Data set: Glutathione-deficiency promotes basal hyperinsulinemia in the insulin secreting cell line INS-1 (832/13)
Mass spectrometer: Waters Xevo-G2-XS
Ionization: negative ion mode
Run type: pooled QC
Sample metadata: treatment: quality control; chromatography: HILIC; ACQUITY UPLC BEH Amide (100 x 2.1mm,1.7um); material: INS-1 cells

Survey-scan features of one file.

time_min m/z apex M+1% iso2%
5.81 487.176 2.0e4 20 8
5.81 150.041 6.4e3 - -
5.81 332.087 2.0e4 - -
5.81 454.110 1.9e4 17 -
5.81 361.114 1.6e4 16 -
5.81 281.106 8.8e3 - -
5.81 528.204 7.4e3 - -
5.81 368.106 7.2e3 - -
5.82 230.037 7.1e4 - -
5.82 405.141 4.0e4 - -
5.83 167.043 1.9e4 - -
5.83 508.196 7.5e3 31 -
5.83 227.066 4.8e4 10 -
5.83 395.114 9.6e3 - -
5.84 314.290 3.0e4 - -
5.84 118.041 1.2e4 - -
5.84 359.123 8.1e3 - -
5.84 130.086 7.1e3 - -
5.84 296.086 6.1e3 - -
5.84 145.286 8.3e4 - -
5.84 313.435 6.8e4 - -
5.84 481.166 5.9e4 16 5
5.84 145.859 3.5e4 - -
5.84 817.266 1.3e4 31 8
5.84 649.215 1.3e4 26 7
5.84 162.029 1.3e4 - -
5.84 101.071 1.1e4 - -
5.84 329.086 1.1e4 15 12
5.84 221.092 9.0e3 - -
5.84 127.310 8.1e3 - -
5.84 985.316 7.1e3 40 12
5.84 125.034 6.8e3 - -
5.85 288.087 2.3e4 - -
5.85 287.125 6.7e3 - -
5.88 1199.065 1.0e4 131 -
5.89 272.086 6.9e4 9 -
5.89 104.034 6.7e4 3 1
5.89 217.061 1.4e4 - -
5.89 231.057 1.2e4 - -
5.89 270.167 1.0e4 - -
5.89 186.037 6.8e3 - -
5.91 131.045 1.2e4 - -
5.92 299.096 9.2e4 10 2
5.92 303.111 2.0e4 11 -
5.93 230.037 5.9e4 - -
5.94 450.115 7.3e3 - -
5.94 322.111 8.2e4 12 2
5.94 154.946 7.4e3 - -
5.95 172.956 1.3e4 10 13
5.95 358.123 6.6e4 14 3
5.95 255.061 6.7e3 - -
5.96 448.152 4.7e4 27 -
5.96 367.122 7.6e3 - -
5.96 331.112 7.5e3 - -
5.97 334.113 2.6e4 - -
5.97 343.116 7.9e3 - -
5.97 101.024 2.5e4 6 -
5.97 286.058 8.1e3 - -
5.98 308.097 8.0e4 13 3
5.98 228.063 1.5e4 8 -
5.98 275.049 1.1e4 - -
5.98 248.973 1.1e4 - -
5.98 583.194 7.2e3 - -
5.98 378.149 6.4e3 - -
5.98 190.071 9.0e4 7 1
5.98 118.049 5.4e4 4 3
5.98 379.122 1.9e4 18 -
5.98 469.154 1.8e4 24 -
5.98 248.063 1.4e4 - -
5.98 365.081 1.4e4 - -
5.98 107.047 1.3e4 8 -
5.98 251.039 1.1e4 - -
5.99 403.132 1.9e4 19 -
5.99 166.062 1.8e4 - -
5.99 355.112 1.2e4 22 -
5.99 232.082 1.0e4 13 -
5.99 262.091 8.9e3 14 -
5.99 188.042 7.4e3 - -
5.99 547.783 6.6e3 66 -
5.99 445.599 2.8e4 10 -
5.99 214.071 1.6e4 - -
5.99 367.120 6.7e3 - -
6.00 282.065 2.2e4 12 -
6.00 433.191 1.9e4 18 -
6.00 377.059 1.9e4 19 -
6.01 322.112 3.5e4 13 -
6.01 154.060 1.0e5 6 -
6.01 305.099 2.1e4 15 -
6.01 299.099 2.0e4 - -
6.01 161.044 1.1e4 - -
6.02 402.162 8.1e4 12 3
6.02 539.167 1.1e4 22 -
6.02 286.103 1.1e4 - -
6.02 494.192 1.0e4 20 10
6.02 937.371 1.0e4 43 11
6.02 203.066 7.4e3 - -
6.02 411.164 7.0e3 22 -
6.02 388.144 6.3e3 - -
6.02 361.136 8.3e4 11 -
6.02 242.366 7.4e4 - -
6.02 78.957 6.8e4 - -
6.02 197.021 6.3e4 6 2
6.02 316.440 4.0e4 - -
6.02 231.060 2.8e4 - -
6.02 383.114 2.5e4 - -
6.02 245.079 1.1e4 - -
6.02 410.098 8.5e3 - -
6.02 499.180 8.4e3 23 -
6.02 964.300 7.7e3 - -
6.02 375.152 6.5e3 - -
6.03 442.124 4.6e4 11 3
6.03 152.994 4.3e4 - -
6.03 226.048 3.9e4 - -
6.03 830.325 1.8e4 25 9
6.03 168.042 1.7e4 - -
6.03 707.193 1.3e4 22 6
6.03 185.021 1.3e4 - -
6.03 398.118 1.1e4 - -
6.03 243.233 1.1e4 - -
6.03 956.334 1.1e4 34 13
6.03 388.149 6.1e3 - -
6.03 253.009 6.8e3 - -
6.04 417.165 6.1e3 - -
6.04 537.204 3.4e4 16 -
6.05 236.076 5.3e4 - -
6.05 407.126 3.1e4 13 4
6.05 287.087 1.1e4 - -
6.05 218.064 1.1e4 13 -
6.05 195.049 5.4e4 - -
6.05 463.156 3.8e4 22 6
6.05 280.410 2.7e4 - -
6.06 448.153 5.5e4 16 -
6.06 328.111 3.3e4 15 -
6.06 373.122 2.3e4 - -
6.06 362.106 1.4e4 22 14
6.06 116.034 1.3e4 6 -
6.06 301.099 8.9e3 - -
6.06 446.192 6.9e3 - -
6.06 583.196 4.6e4 19 -
6.06 457.154 1.4e4 23 -
6.06 493.163 1.1e4 - -
6.06 337.112 9.0e3 - -
6.10 399.141 2.1e4 17 -
6.10 365.081 1.5e4 14 -
6.10 418.189 1.1e4 - -
6.10 245.115 8.0e3 - -
6.10 469.153 6.2e3 35 39
6.10 419.183 5.0e4 18 -
6.10 396.116 2.7e4 18 -
6.10 489.193 2.3e4 20 -
6.10 504.194 6.3e3 35 -
6.11 379.101 1.9e4 14 34
6.11 526.153 1.8e4 20 7
6.11 581.221 1.1e4 23 -
6.11 1180.969 8.5e3 114 -
6.11 498.191 7.7e3 - -
6.11 406.119 1.9e4 - -
6.12 408.159 7.9e3 - -
6.12 608.788 7.7e3 78 -
6.13 196.993 1.3e4 14 10
6.13 232.922 8.2e3 16 15
6.13 232.925 8.3e3 - -
6.13 131.081 6.6e3 - -
6.14 307.114 7.3e3 - -
6.14 230.037 6.2e3 - -
6.14 270.063 5.4e4 9 -
6.14 225.058 7.9e3 - -
6.15 237.090 1.0e5 8 -
6.15 172.956 3.4e4 - -
6.15 182.022 2.5e4 - -
6.15 374.085 1.1e4 19 -
6.15 255.146 9.5e3 - -
6.15 239.078 6.6e4 6 -
6.15 161.044 2.0e4 - -
6.15 367.107 1.1e4 - -
6.15 248.973 1.1e4 - -
6.15 506.134 9.2e3 - -
6.15 225.061 8.8e3 - -
6.15 221.013 8.7e3 - -
6.15 479.115 7.0e3 21 40
6.17 378.149 1.0e5 14 3
6.17 658.199 4.1e4 22 7
6.17 382.099 1.3e4 - -
6.17 558.179 1.1e4 22 8
6.17 391.096 8.9e3 - -
6.18 658.194 4.1e4 - -
6.18 299.025 3.1e4 - -
6.18 517.140 2.4e4 15 -
6.18 556.165 1.1e4 - -
6.18 597.189 9.8e3 - -
6.18 556.160 1.1e4 - -
6.18 615.192 9.2e3 28 -
6.19 376.100 3.5e4 - -
6.19 140.011 2.4e4 - -
6.19 903.166 1.3e4 33 26
6.19 451.300 1.2e4 - -
6.19 1180.968 6.3e3 124 -
6.20 214.315 6.7e4 - -
6.20 1162.204 3.6e4 27 9
6.20 152.994 3.1e4 - -
6.20 296.051 2.1e4 10 -
6.20 495.158 2.0e4 - -
6.20 442.169 1.4e4 - -
6.20 508.142 9.2e3 - -
6.20 925.164 7.7e4 19 6
6.20 688.123 7.4e4 15 4
6.20 78.957 4.5e4 - -
6.20 418.101 2.7e4 16 7
6.20 621.219 8.6e3 31 14
6.21 719.255 7.7e3 37 13
6.21 648.219 6.2e3 37 18
6.21 453.090 7.6e3 - -
6.22 299.025 3.4e4 7 -
6.22 474.128 1.7e4 18 10
6.22 484.141 9.2e3 18 -
6.23 274.177 4.3e4 12 -
6.23 511.215 2.4e4 17 -
6.23 507.103 1.9e4 17 -
6.23 431.585 1.2e4 34 -
6.23 382.098 8.2e3 - -
6.23 154.946 2.1e4 - -
6.23 427.110 8.3e3 22 -
6.24 172.956 3.9e4 - -
6.24 270.063 3.0e4 - -
6.24 454.183 1.5e4 45 -
6.24 196.993 1.4e4 - -
6.24 359.153 8.9e3 18 -
6.24 931.361 7.2e3 48 22
6.24 909.379 2.4e4 42 15
6.24 232.922 9.9e3 16 15
6.24 150.021 8.3e3 - -
6.25 150.023 8.2e3 - -
6.25 398.121 6.8e3 - -
6.25 322.068 6.1e3 - -
6.26 117.018 4.7e4 - -
6.26 94.979 1.3e4 - -
6.26 121.031 1.6e4 - -
6.26 473.115 8.0e3 - -
6.27 321.054 1.0e4 - -
6.27 326.092 6.5e3 - -
6.28 236.076 3.9e4 - -
6.28 116.034 3.3e4 - -
6.28 495.145 1.5e4 - -
6.28 318.078 8.2e3 22 -
6.28 496.157 6.8e3 - -
6.28 192.086 6.6e3 - -
6.30 567.200 6.1e4 - -
6.30 589.233 5.1e4 - -
6.30 566.192 1.5e4 - -
6.30 520.218 1.4e4 13 -
6.30 248.970 1.1e4 - -
6.30 588.229 1.1e4 - -
6.30 470.189 8.7e3 27 -
6.30 519.212 8.1e3 - -
6.30 476.148 7.7e3 - -
6.30 415.141 9.5e4 - -
6.30 388.121 6.6e4 - -
6.30 391.124 3.3e4 - -
6.30 390.120 2.0e4 - -
6.30 387.118 1.5e4 - -
6.30 508.218 1.5e4 12 -
6.30 571.240 1.5e4 - -
6.30 458.189 1.0e4 10 -
6.30 497.210 9.7e3 - -
6.30 507.215 9.4e3 - -
6.30 397.147 8.2e3 - -
6.30 441.162 8.1e3 - -
6.31 352.146 9.1e4 - -
6.31 499.215 7.5e4 - -
6.31 399.154 6.4e4 4 -
6.31 411.164 4.0e4 - -
6.31 498.213 3.7e4 - -
6.31 398.150 3.1e4 - -
6.31 391.120 3.0e4 - -
6.31 414.137 2.0e4 - -
6.31 385.131 9.8e3 - -
6.31 413.375 8.9e3 - -
6.31 289.103 6.8e3 - -
6.31 188.055 5.0e4 8 -
6.31 351.141 2.0e4 - -
6.31 127.049 1.5e4 - -
6.31 571.235 1.4e4 16 -
6.31 457.155 1.3e4 - -
6.31 570.232 9.0e3 - -
6.32 308.117 2.6e4 - -
6.32 620.243 8.8e3 16 -
6.33 555.166 2.3e4 19 5
6.33 222.098 2.1e4 - -
6.33 596.191 1.9e4 - -
6.33 506.159 1.8e4 - -
6.33 386.118 1.5e4 - -
6.33 301.072 7.8e3 - -
6.33 434.141 7.1e3 - -
6.33 525.153 7.0e3 54 -
6.33 248.973 1.1e4 - -
6.33 348.090 9.1e3 - -
6.33 301.068 7.9e3 - -
6.35 376.100 1.6e4 - -
6.35 293.099 1.5e4 13 -
6.36 435.124 1.7e4 25 -
6.36 324.092 9.4e3 - -
6.36 466.173 8.1e3 27 -
6.36 162.029 6.5e3 - -
6.36 176.055 1.9e4 - -
6.36 104.033 9.4e3 - -
6.36 318.066 9.4e3 - -
6.36 642.248 6.7e3 22 15
6.37 287.094 6.7e4 - -
6.37 280.101 5.9e4 - -
6.37 168.027 4.3e4 6 -
6.37 500.200 3.5e4 - -
6.37 281.106 2.5e4 - -
6.37 245.076 1.3e4 - -
6.37 251.097 1.0e4 - -
6.37 380.059 6.8e4 13 8
6.37 337.061 2.0e4 14 5
6.37 359.043 1.4e4 - -
6.37 251.094 1.1e4 - -
6.37 259.093 8.7e3 - -
6.37 306.078 6.1e3 - -
6.38 146.271 1.0e5 - -
6.38 146.845 4.9e4 - -
6.38 151.061 3.4e4 - -
6.38 586.174 3.3e4 24 13
6.38 128.296 2.6e4 - -
6.38 146.381 2.1e4 - -
6.38 241.083 1.2e4 - -
6.38 304.060 1.1e4 - -
6.38 133.051 9.8e3 - -
6.38 572.077 6.9e3 - -
6.38 331.054 6.5e3 - -
6.39 186.076 6.7e3 - -
6.39 445.369 3.0e4 - -
6.39 246.097 2.8e4 - -
6.39 596.200 1.3e4 - -
6.39 407.166 8.5e3 - -
6.39 427.142 7.0e3 28 -
6.40 290.088 4.7e4 15 -
6.40 144.066 3.3e4 - -
6.40 308.420 3.0e4 - -
6.40 325.184 2.0e4 20 -
6.40 218.067 1.6e4 - -
6.40 349.070 1.5e4 - -
6.40 126.054 1.3e4 - -
6.40 265.109 1.1e4 - -
6.40 200.056 9.9e3 - -
6.40 640.170 7.9e3 - -
6.40 156.064 7.5e3 - -
6.40 639.184 6.6e3 - -
6.40 427.148 6.3e3 - -
6.40 350.058 6.2e3 - -
6.40 180.087 9.5e4 6 1
6.40 563.257 7.9e4 21 5
6.40 476.148 5.8e4 26 6
6.40 545.211 5.2e4 23 10
6.40 637.220 4.8e4 26 -
6.40 263.123 4.5e4 - -
6.40 143.081 2.5e4 - -
6.40 187.320 1.5e4 - -
6.41 399.107 1.0e5 13 -
6.41 498.130 1.4e4 19 -
6.41 130.049 9.7e3 - -
6.41 517.172 9.6e3 - -
6.41 405.163 8.6e3 - -
6.41 434.992 7.4e3 17 40
6.41 623.218 7.3e3 - -
6.42 174.040 8.1e4 6 -
6.42 391.093 3.4e4 14 -
6.42 305.098 9.3e3 - -
6.42 116.034 1.5e4 - -
6.42 275.086 1.4e4 16 -
6.42 424.576 9.1e3 30 -
6.43 412.144 2.1e4 - -
6.44 367.106 3.5e4 15 -
6.44 366.109 7.3e3 - -
6.44 471.268 1.7e4 21 -
6.44 214.070 1.3e4 - -
6.45 257.077 9.1e4 8 -
6.45 784.151 2.7e4 28 7
6.45 267.110 1.9e4 - -
6.45 301.064 1.3e4 20 -
6.45 462.132 1.1e4 23 9
6.45 239.068 1.0e4 - -
6.45 387.150 6.3e3 - -
6.46 293.099 3.1e4 - -
6.47 248.970 1.1e4 - -
6.47 531.240 8.7e4 20 4
6.47 114.018 4.0e4 - -
6.47 448.113 3.9e4 - -
6.47 132.295 3.4e4 - -
6.47 309.031 1.2e4 - -
6.47 331.013 7.7e3 - -
6.47 306.076 7.3e3 - -
6.47 132.790 7.2e3 - -
6.48 136.042 6.5e3 - -
6.48 377.059 1.2e4 - -
6.48 320.986 8.8e3 19 41
6.49 539.111 2.9e4 23 12
6.49 323.108 1.0e4 15 -
6.49 154.011 6.2e3 - -
